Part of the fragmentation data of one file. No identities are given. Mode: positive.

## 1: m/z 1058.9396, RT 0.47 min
(528.282,100)

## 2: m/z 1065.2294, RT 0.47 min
(1107.894,67)
(2107.689,80)
(3044.450,100)
(3511.179,87)

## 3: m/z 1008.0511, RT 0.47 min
(415.255,80)
(423.935,94)
(485.302,60)
(501.546,62)
(529.331,77)
(577.365,77)
(667.933,70)
(767.485,75)
(793.493,79)
(898.550,77)
(899.557,76)
(987.602,100)

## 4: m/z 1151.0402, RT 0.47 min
(432.196,37)
(441.273,62)
(458.297,41)
(464.547,52)
(485.295,80)
(529.324,72)
(544.742,45)
(551.810,44)
(554.549,41)
(722.459,64)
(740.457,48)
(810.510,65)
(909.078,50)
(942.585,100)
(1092.677,73)
(1136.699,73)

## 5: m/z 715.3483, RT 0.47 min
(415.252,66)
(439.165,69)
(441.273,91)
(459.279,100)

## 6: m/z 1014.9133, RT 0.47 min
(414.271,71)
(443.285,49)
(445.197,50)
(458.292,57)
(488.308,58)
(503.316,55)
(528.880,52)
(534.014,54)
(590.376,74)
(610.444,61)
(747.404,51)
(766.483,64)
(855.544,62)
(898.562,94)
(916.562,95)
(943.584,100)
(946.064,62)

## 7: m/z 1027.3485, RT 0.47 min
(414.273,59)
(441.271,100)
(459.281,65)
(502.324,50)
(503.314,57)
(529.319,100)
(573.348,79)
(590.374,64)
(635.760,69)
(659.424,53)
(678.435,71)
(696.439,62)
(705.429,56)
(749.454,75)
(784.486,58)
(838.506,62)
(854.530,70)
(976.272,54)

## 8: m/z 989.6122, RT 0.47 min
(405.760,27)
(415.255,100)
(439.253,37)
(441.272,47)
(459.289,28)
(485.299,33)
(529.326,26)
(573.350,26)
(590.370,35)
(617.376,26)
(635.400,27)
(679.424,31)
(696.452,31)
(784.509,31)
(811.493,29)
(828.513,38)
(854.539,45)
(872.553,38)
(942.591,37)
(943.590,52)
(960.592,35)
(986.609,35)

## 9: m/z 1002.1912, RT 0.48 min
(402.746,45)
(430.311,45)
(435.772,44)
(441.271,65)
(485.299,67)
(502.327,60)
(532.417,44)
(547.339,69)
(609.515,51)
(677.431,57)
(678.433,70)
(679.414,54)
(689.777,49)
(784.484,67)
(810.517,66)
(855.523,57)
(898.569,82)
(986.614,100)
(987.607,78)

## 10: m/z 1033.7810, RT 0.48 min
(414.273,34)
(415.258,41)
(441.271,100)
(458.298,46)
(459.282,28)
(485.299,36)
(502.322,34)
(503.312,45)
(529.323,38)
(546.352,29)
(590.377,28)
(617.374,29)
(635.394,34)
(661.405,38)
(723.451,29)
(767.485,30)
(810.505,36)
(898.563,37)
(899.552,33)
(960.600,43)
(986.613,36)
(1031.649,40)

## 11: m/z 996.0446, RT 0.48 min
(414.269,69)
(415.254,68)
(441.274,73)
(740.469,70)
(766.474,60)
(767.186,57)
(777.377,60)
(859.142,60)
(898.563,85)
(959.141,54)
(960.601,100)

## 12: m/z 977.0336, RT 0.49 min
(414.269,45)
(415.255,56)
(439.259,28)
(441.271,100)
(458.295,34)
(459.282,37)
(485.298,61)
(502.324,32)
(503.313,29)
(530.324,26)
(573.350,44)
(590.377,41)
(591.365,37)
(634.405,43)
(652.408,35)
(723.443,36)
(767.483,40)
(810.506,54)
(898.558,56)
(899.556,37)
(921.289,30)

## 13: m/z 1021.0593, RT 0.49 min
(441.272,84)
(458.299,93)
(459.285,73)
(591.366,72)
(617.376,74)
(635.391,74)
(722.450,76)
(854.536,87)
(898.559,100)

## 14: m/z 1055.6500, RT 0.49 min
(415.257,22)
(441.271,100)
(459.280,26)
(529.326,26)
(546.352,22)
(590.376,34)
(617.376,26)
(619.382,25)
(636.390,22)
(650.401,25)
(652.412,28)
(678.417,22)
(679.424,22)
(767.479,27)
(854.537,25)
(855.528,25)
(898.558,33)
(916.576,21)
(942.586,25)
(960.604,28)
(987.587,26)
(1048.649,27)

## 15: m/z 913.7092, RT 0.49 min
(414.273,61)
(415.253,100)
(441.270,70)
(459.280,71)
(485.297,73)
(502.326,68)
(503.317,78)
(546.352,79)
(547.339,68)
(573.349,62)
(590.380,67)
(591.370,88)
(661.403,88)
(678.424,58)
(679.423,73)
(696.440,68)
(722.456,67)
(740.459,69)
(855.527,52)
(872.544,89)
(881.551,59)
(899.559,87)

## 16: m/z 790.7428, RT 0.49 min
(415.254,100)
(423.055,27)
(441.273,54)
(459.282,56)
(495.948,31)
(546.350,35)
(547.338,41)
(591.361,53)
(635.392,34)
(652.424,34)
(679.425,35)
(723.442,55)
(786.858,39)

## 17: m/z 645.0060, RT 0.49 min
(415.255,100)
(418.051,18)
(441.271,29)
(459.282,94)
(502.815,18)
(503.308,80)
(516.548,21)
(520.332,23)
(529.322,28)
(531.329,24)
(547.337,33)
(566.398,20)
(591.362,84)
(635.388,38)

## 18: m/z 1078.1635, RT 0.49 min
(414.269,85)
(415.256,40)
(441.272,100)
(459.283,43)
(485.297,51)
(502.326,39)
(547.336,33)
(573.346,37)
(590.374,35)
(722.451,34)
(723.450,44)
(767.474,53)
(793.481,34)
(854.539,39)
(855.528,47)
(899.553,48)
(916.570,43)
(986.604,38)
(987.606,45)
(1004.634,40)
(1030.633,36)
(1048.660,43)

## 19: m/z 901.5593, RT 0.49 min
(415.259,95)
(441.271,96)
(459.283,100)
(485.299,43)
(547.347,27)
(564.361,30)
(573.346,29)
(591.363,76)
(635.392,42)
(705.438,35)
(722.458,36)
(723.440,31)
(784.493,32)
(828.513,29)
(854.539,28)
(855.516,34)
(872.541,45)
(898.567,71)
(899.552,69)

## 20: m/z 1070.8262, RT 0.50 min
(415.256,33)
(441.270,100)
(458.295,34)
(459.283,39)
(485.295,39)
(502.328,39)
(547.345,35)
(573.349,36)
(591.365,32)
(678.430,46)
(722.456,34)
(738.446,32)
(810.508,76)
(829.518,31)
(916.568,34)
(942.581,43)
(943.579,37)
(960.585,66)
(986.619,40)
(1004.629,39)
(1005.632,32)
(1030.635,29)

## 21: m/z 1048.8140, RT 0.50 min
(414.273,95)
(415.256,84)
(439.253,67)
(441.270,67)
(485.297,84)
(529.326,82)
(546.351,50)
(573.356,78)
(608.389,59)
(618.385,55)
(634.399,63)
(635.388,78)
(678.428,91)
(723.440,66)
(766.476,56)
(810.510,54)
(811.498,100)
(850.665,65)
(872.553,83)
(898.563,49)
(987.645,53)
(1031.650,77)

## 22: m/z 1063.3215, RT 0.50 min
(415.257,50)
(439.256,41)
(441.271,52)
(485.299,48)
(503.314,40)
(529.324,43)
(617.377,44)
(635.399,35)
(722.459,49)
(740.467,42)
(766.495,43)
(776.493,36)
(854.530,100)
(872.555,40)
(898.555,42)
(916.574,42)
(960.604,50)
(986.619,42)
(987.608,67)
(1030.643,65)
(1031.625,48)
(1048.646,40)

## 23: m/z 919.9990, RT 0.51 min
(414.270,42)
(415.255,38)
(458.297,28)
(459.282,54)
(481.021,23)
(485.301,100)
(503.309,39)
(529.320,23)
(547.336,35)
(562.339,24)
(575.179,29)
(587.678,25)
(591.366,44)
(661.405,30)
(679.411,26)
(722.462,33)
(810.513,34)
(872.545,30)
(899.554,34)

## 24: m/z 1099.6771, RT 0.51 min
(415.256,78)
(441.271,96)
(458.303,75)
(497.973,62)
(590.375,71)
(661.401,79)
(677.433,59)
(679.421,82)
(705.425,75)
(899.545,100)

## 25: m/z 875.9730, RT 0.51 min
(415.255,67)
(441.268,100)
(459.283,57)
(485.298,50)
(502.323,36)
(529.324,42)
(634.405,34)
(811.503,54)

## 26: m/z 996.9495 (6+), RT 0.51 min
(414.266,36)
(415.254,35)
(441.268,100)
(443.289,29)
(458.298,30)
(478.890,31)
(564.360,30)
(766.474,42)
(881.523,29)
(942.580,50)
(943.568,31)
(986.615,36)
(1048.658,35)
(1119.694,50)
(1136.715,44)
(1313.813,40)
(1339.838,42)
(1951.362,42)
(2482.280,38)
(3060.162,44)
(3813.093,36)
(3995.724,46)

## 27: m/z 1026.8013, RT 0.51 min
(415.256,34)
(441.270,61)
(459.288,45)
(485.298,54)
(487.308,39)
(543.465,29)
(573.348,35)
(590.375,34)
(591.364,35)
(602.289,34)
(621.466,28)
(634.398,46)
(664.072,30)
(679.423,46)
(767.473,38)
(854.531,100)
(855.533,54)
(872.549,35)
(942.588,40)
(943.588,56)
(987.600,93)
(1004.623,34)

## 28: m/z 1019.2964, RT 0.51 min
(414.269,56)
(415.255,63)
(439.253,70)
(441.273,100)
(459.284,75)
(483.278,70)
(502.327,62)
(546.353,64)
(590.381,71)
(606.364,69)
(766.477,68)
(854.523,60)
(942.599,74)
(958.574,69)
(1004.632,70)

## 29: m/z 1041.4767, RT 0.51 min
(414.124,50)
(414.268,50)
(441.272,87)
(458.298,67)
(502.322,46)
(503.314,58)
(529.318,54)
(538.339,44)
(647.203,50)
(661.405,55)
(678.434,56)
(683.002,47)
(810.502,100)
(811.499,64)
(899.575,54)
(986.616,68)
(1004.627,89)

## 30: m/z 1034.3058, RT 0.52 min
(415.251,55)
(416.474,61)
(441.266,53)
(447.848,53)
(502.322,55)
(529.323,66)
(546.348,56)
(573.353,79)
(698.483,56)
(726.867,55)
(727.262,53)
(810.510,61)
(828.515,54)
(855.541,63)
(899.562,90)
(915.580,58)
(967.660,61)
(1004.615,71)
(1030.619,68)
(1031.634,100)

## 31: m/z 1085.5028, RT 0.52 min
(415.254,38)
(441.271,100)
(485.296,69)
(546.354,46)
(573.353,47)
(591.362,63)
(597.549,48)
(767.472,51)
(837.500,53)
(888.403,50)
(898.554,65)
(1075.676,75)

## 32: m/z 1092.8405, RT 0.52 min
(441.268,72)
(470.139,57)
(485.298,65)
(491.831,60)
(573.350,98)
(579.138,55)
(678.424,55)
(717.576,62)
(766.489,72)
(810.511,63)
(845.542,68)
(942.584,100)
(943.564,84)

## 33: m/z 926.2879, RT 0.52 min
(400.255,76)
(415.259,90)
(441.271,92)
(547.334,86)
(591.353,83)
(722.457,100)
(767.484,86)

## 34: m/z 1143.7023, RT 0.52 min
(405.693,69)
(492.145,70)
(529.322,100)
(533.459,83)
(958.129,86)
(1080.131,92)

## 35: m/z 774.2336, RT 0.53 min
(415.257,100)
(438.600,66)
(503.314,77)
(510.112,65)
(591.362,100)
(635.389,80)
(649.473,70)
(679.409,69)
(680.417,72)

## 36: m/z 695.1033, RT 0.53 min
(473.196,76)
(502.317,100)
(544.444,75)

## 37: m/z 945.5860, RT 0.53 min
(414.271,100)
(441.272,95)
(459.288,59)
(503.310,74)
(573.349,88)
(575.359,64)
(635.392,58)
(661.402,63)
(705.456,71)
(722.462,67)
(723.449,63)
(933.581,57)

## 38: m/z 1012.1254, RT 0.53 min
(441.267,74)
(458.296,100)
(538.410,85)
(676.113,83)
(767.469,87)
(854.538,93)

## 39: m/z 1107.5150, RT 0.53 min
(439.261,75)
(441.273,100)
(479.099,71)
(485.291,70)
(767.476,91)
(837.516,72)

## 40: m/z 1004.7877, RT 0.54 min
(811.504,100)

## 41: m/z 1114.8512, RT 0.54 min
(423.717,78)
(480.954,94)
(669.623,100)

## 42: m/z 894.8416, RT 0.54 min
(459.279,100)
(548.334,80)
(574.674,89)
(588.163,74)

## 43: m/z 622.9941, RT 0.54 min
(415.257,100)

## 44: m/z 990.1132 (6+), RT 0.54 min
(409.872,44)
(441.276,59)
(467.306,56)
(486.163,50)
(512.645,48)
(518.326,61)
(901.004,64)
(904.629,66)
(1120.699,64)
(2618.815,75)
(2656.165,77)
(4418.573,91)
(4474.377,98)
(5059.952,74)
(5481.127,100)
(5658.126,82)

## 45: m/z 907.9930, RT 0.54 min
(501.258,76)
(512.804,87)
(542.391,77)
(543.914,88)
(600.543,76)
(635.611,81)
(740.468,100)

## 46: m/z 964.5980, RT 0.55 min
(663.808,100)
(726.700,70)
(828.501,91)

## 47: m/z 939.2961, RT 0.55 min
(617.382,73)
(678.440,100)
(741.095,72)
(748.957,64)

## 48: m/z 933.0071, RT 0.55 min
(691.925,100)

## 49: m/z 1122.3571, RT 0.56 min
(511.917,80)
(868.738,100)

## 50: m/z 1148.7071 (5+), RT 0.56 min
(974.099,77)
(1388.733,64)
(1696.990,77)
(2356.742,71)
(3307.405,81)
(3512.361,75)
(3516.688,100)
(3613.996,73)

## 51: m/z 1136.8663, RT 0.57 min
(412.623,79)
(579.652,82)
(710.710,100)
(722.621,95)
(862.330,88)

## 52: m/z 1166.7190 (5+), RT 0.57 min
(572.593,68)
(778.993,65)
(3821.582,70)
(5649.554,100)

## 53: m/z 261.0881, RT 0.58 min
(51.007,1)
(80.948,6)
(81.026,1)
(82.945,13)
(104.107,3)
(104.993,1)
(105.110,5)
(106.111,1)
(140.904,2)
(142.900,2)
(162.931,1)
(164.930,1)
(199.978,1)
(220.019,4)
(261.088,100)

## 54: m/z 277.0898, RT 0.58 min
(82.945,1)
(277.090,100)

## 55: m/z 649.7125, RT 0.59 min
(649.450,100)
(650.456,41)
(819.312,11)
(827.785,10)
(1093.689,11)
(5418.908,17)

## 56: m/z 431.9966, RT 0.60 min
(169.986,9)
(226.952,4)
(227.956,4)
(374.037,100)

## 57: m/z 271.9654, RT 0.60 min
(214.006,100)
(271.965,19)

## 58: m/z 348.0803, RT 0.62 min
(104.107,25)
(164.930,5)
(198.974,5)
(221.019,33)
(228.038,5)
(280.057,11)
(280.092,100)

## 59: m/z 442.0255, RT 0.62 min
(374.037,100)

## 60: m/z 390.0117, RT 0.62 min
(104.107,4)
(105.111,3)
(185.960,3)
(186.916,2)
(206.056,25)
(207.059,9)
(254.899,18)
(264.082,12)
(288.957,2)
(322.039,2)
(390.011,100)

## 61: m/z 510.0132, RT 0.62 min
(305.961,6)
(374.037,100)
(396.020,21)

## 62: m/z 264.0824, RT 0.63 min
(112.896,6)
(134.019,20)
(146.982,14)
(164.930,4)
(168.964,25)
(206.056,68)
(216.062,7)
(228.037,28)
(246.072,22)
(264.082,100)

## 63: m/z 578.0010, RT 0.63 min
(83.070,5)
(119.085,5)
(126.905,5)
(157.949,6)
(179.842,5)
(374.038,100)
(379.283,5)
(396.018,24)
(464.005,7)

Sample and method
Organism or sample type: Homo sapiens
Instrument: Thermo Q Exactive Orbitrap
Preparation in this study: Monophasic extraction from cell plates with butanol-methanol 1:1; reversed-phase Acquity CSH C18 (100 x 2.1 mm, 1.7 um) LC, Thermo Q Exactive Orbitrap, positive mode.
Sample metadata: strain: 22Rv1; extract: butanol-methanol 1:1; material: prostate cancer cells; genotype: THEM6 knockout 1 (CRISPR); chromatography: Reversed phase; Acquity CSH C18 (100 x 2.1mm, 1.7um)
Study: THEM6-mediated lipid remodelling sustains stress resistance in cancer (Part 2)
